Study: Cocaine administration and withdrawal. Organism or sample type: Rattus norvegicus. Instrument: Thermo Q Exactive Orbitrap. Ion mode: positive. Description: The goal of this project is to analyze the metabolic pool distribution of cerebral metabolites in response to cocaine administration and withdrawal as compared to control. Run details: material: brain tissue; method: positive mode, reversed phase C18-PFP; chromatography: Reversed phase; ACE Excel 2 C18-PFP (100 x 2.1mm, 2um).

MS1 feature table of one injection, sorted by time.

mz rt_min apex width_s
356.0 2.32 3.4e4 2
460.1 2.32 3.1e4 2
194.1 2.33 6.4e4 4
148.1 2.33 3.3e4 20
225.1 2.34 3.3e4 3
295.1 2.35 5.9e4 3
159.1 2.35 4.1e4 13
176.1 2.35 3.6e4 4
469.2 2.35 2.8e4 2
172.1 2.35 5.7e4 3
137.2 2.35 4.4e4 3
213.9 2.35 3.2e4 3
162.1 2.36 3.8e4 18
231.1 2.36 2.6e4 9
94.2 2.36 2.4e4 22
440.9 2.37 6.8e4 2
144.3 2.37 4.1e4 3
95.2 2.38 5.5e4 6
292.3 2.38 2.4e4 3
87.2 2.38 6.1e4 18
248.1 2.38 3.4e4 2
344.9 2.39 3.8e4 2
124.2 2.40 3.9e4 19
201.0 2.40 3.4e4 18
523.0 2.40 2.8e4 2
216.1 2.40 2.8e4 18
262.1 2.40 8.2e4 2
113.2 2.40 2.6e4 30
526.8 2.41 2.9e4 2
282.2 2.41 2.5e4 3
413.0 2.43 1.1e5 3
375.1 2.43 7.9e4 2
976.3 2.43 4.7e4 3
173.1 2.43 3.8e4 19
650.4 2.43 3.6e4 3
512.2 2.43 2.4e4 2
305.3 2.43 4.7e4 3
694.1 2.43 4.3e4 2
651.1 2.43 3.7e4 3
610.7 2.43 3.3e4 3
482.5 2.43 2.8e4 3
160.1 2.44 1.1e5 2
224.1 2.44 6.8e4 3
794.4 2.44 5.7e4 2
237.1 2.44 5.3e4 2
283.2 2.44 4.9e4 3
177.0 2.44 4.4e4 4
305.2 2.44 4.2e4 4
693.9 2.44 3.5e4 3
643.0 2.44 3.3e4 2
812.6 2.44 3.3e4 3
259.2 2.44 2.6e4 6
477.2 2.45 6.6e4 2
168.5 2.45 6.0e4 4
354.1 2.45 4.9e4 2
545.3 2.45 4.1e4 2
426.0 2.45 3.2e4 2
495.0 2.45 3.1e4 4
555.1 2.45 2.5e4 2
161.1 2.46 3.5e4 41
761.4 2.47 5.7e4 2
457.4 2.47 5.4e4 2
659.6 2.47 2.5e4 2
698.5 2.47 6.5e4 3
218.1 2.47 4.5e4 8
649.6 2.47 3.3e4 2
329.0 2.47 2.9e4 3
312.1 2.47 2.8e4 5
435.9 2.48 6.7e4 2
653.0 2.48 3.9e4 3
105.1 2.48 3.8e4 18
307.2 2.48 2.5e4 3
703.7 2.49 1.1e5 2
206.1 2.49 5.6e4 6
746.2 2.49 2.6e4 2
348.2 2.49 5.4e4 5
199.0 2.50 7.7e4 15
213.9 2.50 5.1e4 2
983.7 2.50 4.8e4 2
305.1 2.50 4.6e4 2
234.0 2.50 3.6e4 19
143.2 2.50 3.6e4 41
402.5 2.50 2.9e4 3
215.0 2.50 2.9e4 3
330.0 2.50 2.6e4 11
797.5 2.51 5.9e4 2
179.2 2.51 4.5e4 3
660.8 2.51 3.1e4 3
301.1 2.51 4.9e4 5
249.2 2.51 4.7e4 4
192.2 2.51 4.1e4 3
284.3 2.51 2.8e4 3
270.2 2.51 2.5e4 2
593.4 2.51 2.4e4 2
648.7 2.51 2.4e4 5
598.1 2.52 1.0e5 3
414.1 2.52 9.4e4 3
299.9 2.52 7.4e4 3
363.3 2.52 6.3e4 3
254.1 2.52 6.1e4 2
448.4 2.52 5.7e4 3
552.8 2.52 4.1e4 4
439.3 2.52 3.7e4 3
517.0 2.52 3.6e4 2
285.1 2.52 3.2e4 5
594.0 2.52 2.9e4 6
567.1 2.52 2.5e4 3
272.1 2.52 2.4e4 3
361.1 2.53 8.8e4 2
433.1 2.53 8.4e4 2
536.3 2.53 7.2e4 3
445.0 2.53 6.6e4 3
571.9 2.53 6.5e4 2
557.6 2.53 6.0e4 4
390.1 2.53 5.8e4 4
440.1 2.53 5.7e4 2
552.5 2.53 5.3e4 2
558.7 2.53 4.9e4 4
362.2 2.53 4.7e4 2
556.6 2.53 4.5e4 3
452.9 2.53 4.4e4 1
535.6 2.53 4.3e4 4
434.2 2.53 4.2e4 1
441.1 2.53 3.8e4 2
662.6 2.53 3.6e4 3
381.1 2.53 3.3e4 3
442.9 2.53 3.3e4 3
437.9 2.53 3.1e4 2
630.7 2.53 2.9e4 5
389.2 2.53 2.9e4 2
230.1 2.53 2.7e4 6
280.1 2.53 2.7e4 3
555.6 2.53 2.6e4 6
724.1 2.54 1.1e5 2
334.9 2.54 6.9e4 1
557.8 2.54 6.3e4 4
483.4 2.54 6.0e4 3
544.1 2.54 5.0e4 3
648.2 2.54 4.8e4 3
299.3 2.54 4.2e4 3
643.7 2.54 4.2e4 3
258.1 2.54 4.2e4 2
586.8 2.54 4.2e4 4
774.6 2.54 3.9e4 3
581.7 2.54 3.8e4 3
442.3 2.54 3.8e4 3
658.6 2.54 3.6e4 2
286.1 2.54 3.5e4 4
579.1 2.54 3.3e4 3
671.5 2.54 3.1e4 3
864.3 2.54 2.4e4 2
539.3 2.54 2.4e4 4
708.2 2.54 2.4e4 4
167.2 2.54 1.0e5 3
577.0 2.54 1.0e5 2
596.1 2.54 8.6e4 3
585.2 2.54 6.7e4 3
350.9 2.54 6.0e4 2
582.9 2.54 5.8e4 3
582.3 2.54 5.3e4 4
374.0 2.54 5.3e4 3
599.1 2.54 4.9e4 4
567.8 2.54 4.0e4 2
405.0 2.54 3.5e4 3
580.0 2.54 3.5e4 3
757.7 2.54 3.4e4 3
563.9 2.54 3.1e4 2
564.9 2.54 2.8e4 2
767.2 2.54 2.7e4 6
699.5 2.54 2.6e4 4
768.2 2.54 2.4e4 4
590.9 2.55 7.2e4 3
601.8 2.55 6.2e4 2
583.9 2.55 5.9e4 3
600.8 2.55 4.2e4 3
457.2 2.55 4.0e4 3
560.9 2.55 3.8e4 3
634.2 2.55 3.7e4 3
445.8 2.55 3.7e4 4
656.9 2.55 3.6e4 3
778.1 2.55 3.4e4 3
600.0 2.55 3.4e4 2
667.3 2.55 3.2e4 3
406.2 2.55 2.9e4 4
685.6 2.55 2.8e4 3
794.5 2.55 2.8e4 3
350.4 2.55 2.7e4 3
741.8 2.55 2.6e4 2
888.0 2.55 2.5e4 1
273.3 2.55 2.4e4 3
642.1 2.55 2.4e4 6
589.9 2.56 7.5e4 2
274.0 2.56 7.1e4 2
110.2 2.56 6.9e4 2
592.1 2.56 6.1e4 3
302.1 2.56 5.6e4 3
245.0 2.56 3.7e4 3
607.8 2.56 3.7e4 4
622.9 2.56 3.2e4 2
654.9 2.56 3.1e4 3
383.1 2.56 2.9e4 3
810.0 2.56 2.6e4 3
666.3 2.56 2.5e4 4
316.0 2.56 8.4e4 3
444.1 2.56 6.2e4 2
217.1 2.56 5.7e4 5
608.9 2.56 4.6e4 3
384.1 2.56 4.5e4 2
423.1 2.56 3.3e4 2
246.1 2.56 3.3e4 3
413.1 2.56 2.8e4 4
318.1 2.56 2.7e4 4
651.4 2.56 2.7e4 4
776.1 2.56 2.7e4 3
291.2 2.56 2.7e4 2
619.9 2.56 2.5e4 3
523.9 2.57 6.6e4 7
659.1 2.57 4.9e4 2
785.7 2.57 3.0e4 3
615.1 2.57 2.8e4 5
584.7 2.58 8.2e4 1
531.8 2.58 7.6e4 4
790.8 2.58 6.3e4 3
611.4 2.58 3.8e4 4
710.9 2.58 3.6e4 2
612.3 2.58 3.4e4 6
778.8 2.58 3.3e4 2
481.3 2.58 2.6e4 4
158.2 2.59 4.1e4 3
446.1 2.59 2.7e4 2
908.5 2.59 5.6e4 5
531.4 2.59 3.1e4 2
755.4 2.60 1.0e5 2
195.1 2.60 7.4e4 6
311.2 2.60 7.2e4 2
95.3 2.60 6.8e4 5
333.2 2.60 4.8e4 3
182.1 2.60 4.4e4 8
399.4 2.60 3.8e4 3
92.5 2.60 3.2e4 5
161.1 2.60 2.9e4 7
664.0 2.60 2.7e4 2
192.2 2.60 2.7e4 3
194.1 2.61 9.1e4 4
414.0 2.61 8.8e4 2
400.0 2.61 8.3e4 4
956.3 2.61 8.2e4 2
712.1 2.61 5.4e4 4
312.3 2.61 4.6e4 2
762.9 2.61 3.1e4 2
400.9 2.61 7.2e4 5
663.5 2.61 3.9e4 3
911.2 2.61 3.1e4 4
932.7 2.61 3.1e4 2
568.7 2.62 9.7e4 2
569.4 2.62 9.4e4 3
595.5 2.62 5.2e4 3
725.0 2.63 6.2e4 3
691.0 2.63 5.9e4 2
526.2 2.63 4.7e4 2
327.2 2.63 4.1e4 2
349.2 2.63 3.3e4 2
587.3 2.63 2.8e4 2
899.7 2.63 2.8e4 4
920.7 2.63 2.6e4 4
580.3 2.63 8.1e4 3
210.0 2.63 3.9e4 6
720.4 2.63 3.8e4 4
966.3 2.63 3.1e4 3
527.0 2.63 2.8e4 2
872.2 2.63 2.4e4 3
929.9 2.64 7.3e4 2
784.7 2.64 7.3e4 2
375.1 2.64 6.5e4 2
209.1 2.64 4.0e4 8
581.9 2.64 3.2e4 2
570.2 2.64 2.6e4 8
851.5 2.64 2.5e4 5
502.3 2.65 5.5e4 2
173.1 2.65 3.3e4 8
756.8 2.65 3.2e4 3
529.8 2.65 2.9e4 2
765.4 2.65 2.8e4 3
834.6 2.65 7.6e4 3
765.7 2.65 4.8e4 2
165.1 2.65 4.0e4 6
757.5 2.65 3.2e4 4
758.1 2.65 3.1e4 3
404.2 2.65 3.1e4 2
248.1 2.65 2.7e4 3
809.3 2.65 2.5e4 2
251.1 2.66 9.5e4 2
267.9 2.66 9.0e4 2
212.2 2.66 5.5e4 3
674.1 2.66 4.7e4 4
852.4 2.66 2.8e4 4
267.3 2.66 2.5e4 4
488.5 2.67 4.7e4 4
539.5 2.67 3.2e4 3
932.0 2.67 2.6e4 2
381.0 2.67 2.4e4 4
597.9 2.67 7.2e4 2
751.7 2.67 6.3e4 3
859.4 2.67 4.8e4 4
831.5 2.67 3.8e4 2
232.1 2.67 2.8e4 6
626.5 2.67 2.4e4 8
367.2 2.68 3.4e4 3
898.8 2.68 3.3e4 3
853.1 2.68 2.9e4 2
289.1 2.68 2.7e4 3
380.0 2.68 2.7e4 6
312.8 2.68 2.5e4 5
644.0 2.68 2.5e4 2
722.2 2.69 6.4e4 2
349.2 2.69 5.2e4 4
156.2 2.69 4.9e4 3
259.4 2.69 3.8e4 3
940.7 2.69 3.3e4 2
315.1 2.69 3.0e4 2
415.8 2.69 2.9e4 2
499.9 2.69 2.7e4 2
347.9 2.69 9.9e4 2
351.0 2.69 8.4e4 3
154.2 2.69 7.7e4 3
938.6 2.69 3.4e4 5
814.5 2.69 2.9e4 2
262.0 2.69 2.7e4 3
350.1 2.70 7.3e4 3
260.0 2.70 6.6e4 2
526.1 2.70 4.5e4 1
288.2 2.70 4.2e4 3
353.0 2.70 3.9e4 3
330.9 2.70 3.8e4 4
856.0 2.70 3.7e4 3
345.1 2.70 2.9e4 3
786.3 2.70 2.5e4 2
717.8 2.70 2.5e4 4
82.9 2.71 4.7e4 4
343.9 2.71 3.7e4 2
730.3 2.71 3.5e4 4
976.5 2.71 3.1e4 2
887.0 2.71 2.8e4 2
915.5 2.71 2.8e4 4
940.1 2.71 4.1e4 2
704.6 2.71 3.4e4 5
591.9 2.71 3.2e4 2
864.5 2.71 3.1e4 4
552.3 2.71 2.6e4 4
773.6 2.71 2.5e4 5
604.3 2.71 2.5e4 2
865.7 2.72 6.9e4 3
720.0 2.72 5.6e4 3
527.2 2.72 4.5e4 3
947.7 2.72 4.4e4 3
731.8 2.72 3.6e4 4
735.8 2.72 3.6e4 3
573.0 2.72 3.1e4 7
543.4 2.72 3.0e4 4
907.5 2.72 2.9e4 4
672.3 2.73 5.9e4 4
184.1 2.73 5.1e4 4
555.0 2.73 4.2e4 3
662.4 2.73 4.2e4 4
558.1 2.73 4.0e4 2
895.8 2.73 3.9e4 2
526.8 2.73 3.8e4 4
708.6 2.73 3.8e4 2
715.8 2.73 3.4e4 3
684.6 2.73 3.3e4 4
577.5 2.73 2.7e4 3
680.3 2.73 2.6e4 5
537.7 2.73 2.5e4 3
707.4 2.73 2.5e4 4
530.2 2.73 2.4e4 3
438.0 2.73 8.7e4 2
536.0 2.73 5.6e4 6
562.1 2.73 4.3e4 2
720.9 2.73 4.3e4 3
659.1 2.73 4.3e4 2
789.7 2.73 4.2e4 2
530.8 2.73 4.1e4 5
457.3 2.73 3.9e4 3
544.2 2.73 3.9e4 2
557.6 2.73 3.8e4 3
661.6 2.73 3.3e4 4
595.9 2.73 3.2e4 3
815.7 2.73 3.1e4 2
666.0 2.73 3.1e4 2
646.4 2.73 3.0e4 3
756.7 2.73 3.0e4 3
339.2 2.73 2.8e4 2
678.5 2.73 2.8e4 2
407.2 2.73 2.5e4 2
670.7 2.74 6.7e4 3
837.2 2.74 6.5e4 3
660.3 2.74 6.4e4 2
677.1 2.74 5.5e4 3
618.4 2.74 4.1e4 4
531.4 2.74 3.9e4 6
